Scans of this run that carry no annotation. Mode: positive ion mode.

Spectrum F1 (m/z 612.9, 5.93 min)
productMz = [82.1, 110.2, 111.2, 124.2, 125.2, 128.2, 142.2, 143.2, 152.2, 166.3, 170.2, 173.5, 184.3, 185.3, 202.3, 216.3, 612.9];
h = [110, 503, 168, 1254, 1383, 209, 2496, 144, 155, 353, 1147, 138, 10000, 952, 157, 1097, 164];

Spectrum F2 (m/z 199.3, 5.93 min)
productMz = [55.1, 55.1, 74.2, 79.1, 83.2, 91.1, 93.2, 97.2, 111.2, 111.2, 115.2, 121.2, 129.2, 139.2, 153.2, 167.2, 199.3, 199.4];
h = [1016, 229, 392, 371, 585, 238, 950, 297, 852, 1571, 461, 702, 233, 10000, 211, 6030, 221, 236];

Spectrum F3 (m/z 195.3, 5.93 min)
productMz = [79.1, 85.1, 89.1, 91.1, 93.2, 105.2, 107.2, 111.2, 121.2, 131.2, 135.2, 138.2, 140.2, 149.2, 154.2, 177.3, 195.3, 195.3];
h = [2264, 2147, 3679, 1732, 3386, 1334, 3213, 5298, 1595, 1364, 4990, 2009, 2812, 6387, 2449, 3569, 1982, 10000];

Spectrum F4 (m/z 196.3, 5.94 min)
productMz = [55.1, 73.0, 91.0, 92.1, 110.2, 114.1, 122.1, 132.1, 136.2, 136.2, 140.2, 154.2, 178.3, 182.2, 196.3, 196.3, 196.3, 196.4];
h = [206, 958, 527, 608, 625, 2429, 578, 472, 267, 468, 10000, 760, 1183, 3816, 2727, 794, 1780, 677];

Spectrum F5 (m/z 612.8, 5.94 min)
productMz = [110.2, 111.2, 124.2, 125.2, 128.2, 142.2, 143.2, 166.3, 170.2, 171.3, 173.5, 184.3, 185.3, 202.3, 216.3, 559.7, 577.8, 612.8];
h = [883, 525, 1390, 1533, 1177, 2898, 224, 381, 4939, 603, 259, 10000, 1251, 784, 889, 284, 230, 414];

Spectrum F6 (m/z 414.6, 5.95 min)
productMz = [301.4, 315.4, 319.4, 319.4, 333.5, 337.5, 347.5, 351.5, 361.5, 361.5, 365.5, 379.5, 379.5, 397.5, 397.5, 414.6, 414.6, 414.7];
h = [2510, 2334, 1399, 2898, 4524, 2223, 2974, 3538, 4382, 2401, 2605, 3032, 10000, 2532, 5889, 2915, 2253, 2368];

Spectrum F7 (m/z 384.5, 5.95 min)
productMz = [261.4, 275.4, 289.4, 303.4, 307.4, 317.4, 321.5, 331.4, 335.4, 349.5, 349.5, 352.5, 366.5, 367.5, 384.5, 384.6];
h = [2463, 2407, 4338, 4307, 2362, 2343, 5010, 3225, 2224, 9263, 3147, 2494, 2135, 10000, 5615, 4907];

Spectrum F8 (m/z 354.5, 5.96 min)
productMz = [95.2, 102.2, 231.3, 259.4, 277.4, 291.4, 294.5, 295.5, 319.4, 322.4, 336.5, 337.5, 354.5, 354.5, 354.6, 354.6];
h = [1108, 1453, 1062, 1012, 1028, 1171, 8643, 1016, 1561, 1759, 1080, 1958, 2554, 10000, 2435, 3650];

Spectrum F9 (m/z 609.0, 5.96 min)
productMz = [87.1, 89.1, 90.2, 131.2, 133.2, 134.2, 173.5, 175.3, 177.3, 221.4, 283.5, 309.5, 353.6, 503.8, 547.9, 591.9, 593.0, 609.0];
h = [1469, 10000, 424, 672, 7939, 435, 442, 287, 2771, 614, 324, 256, 274, 213, 204, 5425, 1930, 2964];

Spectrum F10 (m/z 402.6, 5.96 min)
productMz = [155.2, 195.3, 213.3, 231.3, 289.4, 307.4, 321.5, 335.4, 339.4, 339.5, 349.5, 353.4, 353.5, 367.5, 367.5, 385.5, 402.6, 402.7];
h = [4426, 3328, 3850, 10000, 3447, 3723, 4958, 3530, 3311, 3521, 6333, 1553, 3633, 3657, 9834, 4961, 9761, 2654];

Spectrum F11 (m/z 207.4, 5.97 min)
productMz = [57.1, 59.1, 73.1, 85.0, 103.1, 109.2, 119.2, 121.1, 126.1, 131.2, 144.1, 147.2, 148.2, 161.3, 179.3, 190.3, 207.3, 207.3];
h = [756, 3369, 10000, 3020, 629, 509, 191, 251, 542, 242, 464, 193, 225, 298, 1553, 431, 872, 420];

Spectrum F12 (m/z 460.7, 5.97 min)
productMz = [89.1, 117.2, 118.2, 133.2, 161.2, 173.5, 177.3, 347.5, 365.5, 379.5, 393.5, 407.5, 425.6, 426.6, 443.7, 444.7, 460.7, 460.7];
h = [3015, 10000, 440, 2404, 1346, 360, 859, 352, 345, 369, 396, 449, 725, 350, 2250, 512, 620, 1564];

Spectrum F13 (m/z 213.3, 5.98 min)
productMz = [55.1, 79.1, 83.1, 85.1, 91.1, 93.2, 95.1, 105.2, 107.2, 117.2, 121.2, 131.2, 135.2, 149.2, 159.2, 177.3, 195.3, 213.3];
h = [223, 616, 607, 135, 649, 1102, 1938, 638, 2489, 1681, 728, 2450, 707, 3669, 3318, 10000, 2052, 1844];

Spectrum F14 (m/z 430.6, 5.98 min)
productMz = [87.1, 289.4, 303.4, 317.4, 331.4, 335.4, 349.5, 363.5, 367.5, 377.5, 377.5, 381.5, 395.5, 395.6, 396.5, 413.6, 430.7, 430.7];
h = [8101, 2061, 1937, 2487, 2405, 3682, 4067, 2866, 3699, 4172, 2502, 3140, 10000, 3215, 1963, 5137, 3525, 1107];

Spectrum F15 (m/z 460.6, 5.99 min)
productMz = [89.1, 117.2, 133.2, 161.2, 177.3, 347.5, 365.5, 379.5, 393.5, 407.5, 407.6, 425.6, 425.6, 443.6, 443.7, 460.7, 460.7, 460.7];
h = [2983, 10000, 2404, 1155, 710, 695, 914, 1000, 952, 1445, 771, 2058, 773, 721, 2666, 876, 1070, 1490];

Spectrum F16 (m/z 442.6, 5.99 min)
productMz = [303.4, 331.4, 345.5, 349.5, 363.5, 377.5, 377.5, 381.5, 381.5, 391.5, 391.6, 395.5, 409.5, 409.6, 409.6, 410.6, 427.6];
h = [2163, 2554, 3052, 2832, 3896, 947, 3379, 2432, 2725, 6294, 1984, 2634, 3245, 10000, 1969, 2148, 4934];

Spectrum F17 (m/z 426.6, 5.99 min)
productMz = [103.1, 163.2, 303.4, 313.4, 331.4, 345.5, 349.5, 359.5, 363.5, 373.5, 377.5, 391.5, 391.5, 409.6, 426.6, 426.6, 426.6, 426.7];
h = [5444, 3323, 1945, 2133, 2534, 4790, 2035, 2202, 3259, 3452, 2957, 2405, 10000, 6792, 2035, 6177, 5078, 1991];

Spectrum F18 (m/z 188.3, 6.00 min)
productMz = [55.1, 55.1, 69.1, 79.1, 83.2, 86.2, 93.2, 110.2, 111.2, 128.2, 138.2, 139.2, 146.9, 156.3, 157.2, 171.3, 174.3, 188.4];
h = [991, 5527, 3411, 588, 10000, 831, 1251, 1312, 6270, 3098, 1451, 8125, 222, 8940, 1942, 785, 3301, 1265];

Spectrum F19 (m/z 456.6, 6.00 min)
productMz = [315.4, 343.5, 357.5, 361.5, 375.5, 389.5, 393.5, 403.5, 403.6, 407.5, 407.5, 421.5, 421.6, 421.6, 439.6, 440.6, 456.6, 456.7];
h = [2455, 3044, 2852, 3137, 4492, 3181, 3467, 5806, 2443, 1205, 3354, 2905, 10000, 3494, 6367, 2661, 3381, 2595];

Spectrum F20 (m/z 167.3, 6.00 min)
productMz = [55.1, 79.1, 81.2, 85.0, 91.1, 93.2, 95.1, 105.2, 107.2, 107.2, 109.2, 121.2, 121.2, 125.2, 131.2, 139.2, 149.2, 167.3];
h = [970, 3213, 2241, 1455, 1057, 1997, 739, 1498, 2810, 10000, 5386, 540, 2671, 465, 773, 494, 4980, 6387];

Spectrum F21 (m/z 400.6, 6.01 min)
productMz = [259.4, 305.4, 319.4, 323.4, 333.4, 337.5, 347.5, 347.5, 351.5, 365.5, 365.5, 383.5, 383.5, 400.6, 400.6, 400.6];
h = [2998, 4373, 5278, 3127, 3057, 5537, 4666, 4302, 3745, 10000, 6807, 7568, 3870, 4080, 3735, 4373];

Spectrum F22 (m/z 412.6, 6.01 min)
productMz = [303.4, 317.4, 331.4, 335.4, 345.4, 349.5, 359.5, 359.5, 363.5, 377.5, 377.5, 380.5, 395.5, 395.6, 412.6, 412.6];
h = [3142, 4717, 4668, 3242, 2869, 5786, 3535, 4429, 3091, 8218, 7896, 4529, 10000, 4487, 7485, 5132];

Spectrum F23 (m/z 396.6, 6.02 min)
productMz = [127.2, 273.4, 301.4, 315.4, 333.5, 343.5, 343.5, 361.5, 361.5, 364.5, 365.5, 378.5, 379.5, 396.5, 396.6, 396.6, 396.6];
h = [1575, 3198, 3196, 4492, 4468, 3215, 3071, 10000, 4492, 2959, 3198, 4326, 9199, 3096, 8794, 4785, 6191];

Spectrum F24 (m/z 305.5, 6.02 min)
productMz = [95.2, 98.2, 115.2, 123.2, 157.3, 172.3, 173.3, 173.5, 245.4, 273.4, 274.4, 287.4, 288.4, 305.4, 305.5, 305.5, 305.5];
h = [922, 9351, 671, 605, 570, 929, 1783, 1593, 5698, 1592, 624, 740, 800, 1037, 10000, 2314, 3652];

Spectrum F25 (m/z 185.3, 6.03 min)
productMz = [67.1, 79.1, 81.2, 83.1, 85.0, 93.2, 97.2, 107.2, 107.2, 109.2, 111.2, 121.2, 125.2, 135.2, 139.2, 149.2, 153.2, 167.3];
h = [2169, 9775, 3171, 2600, 2708, 1907, 3032, 3123, 10000, 5342, 4878, 4587, 4678, 6621, 1747, 6323, 2971, 7144];

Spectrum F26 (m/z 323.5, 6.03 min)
productMz = [84.1, 98.2, 116.2, 120.2, 180.3, 231.3, 232.3, 245.4, 264.4, 291.4, 292.4, 305.5, 306.4, 323.5, 323.5, 323.6];
h = [2793, 6240, 1750, 5215, 4438, 3323, 792, 3889, 877, 2954, 1512, 10000, 1186, 2358, 2522, 923];

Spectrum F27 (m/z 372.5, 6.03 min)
productMz = [231.3, 259.4, 277.3, 277.4, 291.4, 295.4, 305.4, 309.4, 319.4, 323.4, 337.5, 337.5, 355.5, 372.5, 372.5, 372.6, 372.6];
h = [754, 755, 323, 1307, 1098, 670, 879, 1071, 1225, 1036, 2969, 901, 1881, 847, 905, 10000, 2959];

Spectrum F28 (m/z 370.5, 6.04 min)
productMz = [211.3, 268.4, 275.4, 289.4, 289.4, 293.4, 307.4, 317.5, 321.4, 328.5, 335.4, 335.5, 353.5, 353.5, 370.5, 370.6];
h = [544, 747, 589, 549, 545, 540, 646, 666, 559, 714, 1099, 1111, 1136, 683, 10000, 1621];

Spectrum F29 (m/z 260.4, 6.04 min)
productMz = [95.1, 97.2, 107.2, 111.2, 151.2, 153.2, 165.3, 167.2, 179.3, 185.3, 201.3, 211.3, 225.3, 228.3, 260.4, 260.4, 260.5];
h = [3430, 755, 2756, 382, 10000, 1743, 670, 6235, 526, 1030, 114, 2344, 2571, 1178, 523, 1932, 2177];

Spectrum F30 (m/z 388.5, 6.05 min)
productMz = [86.2, 177.2, 247.3, 265.4, 275.4, 293.4, 307.4, 321.4, 325.5, 335.4, 335.5, 353.5, 353.5, 371.5, 388.6, 388.6, 388.6];
h = [2539, 1086, 2310, 2488, 2913, 3611, 3647, 3191, 4602, 4116, 2676, 7715, 3044, 3450, 2659, 10000, 9668];

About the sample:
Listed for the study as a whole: Synechococcus, environmental samples
MS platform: Orbitrap ID-X
Preparation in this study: Solid-phase extraction (PPL) of marine DOM and algal extracts; LC-MS/MS on Orbitrap ID-X, positive mode, data-dependent MS2.
Run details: method: Orbitrap ID-X, positive mode, MS2; extract: PPL solid-phase extraction; material: marine dissolved organic matter
Project: DOM Interlab-LCMS 2021 - lab13
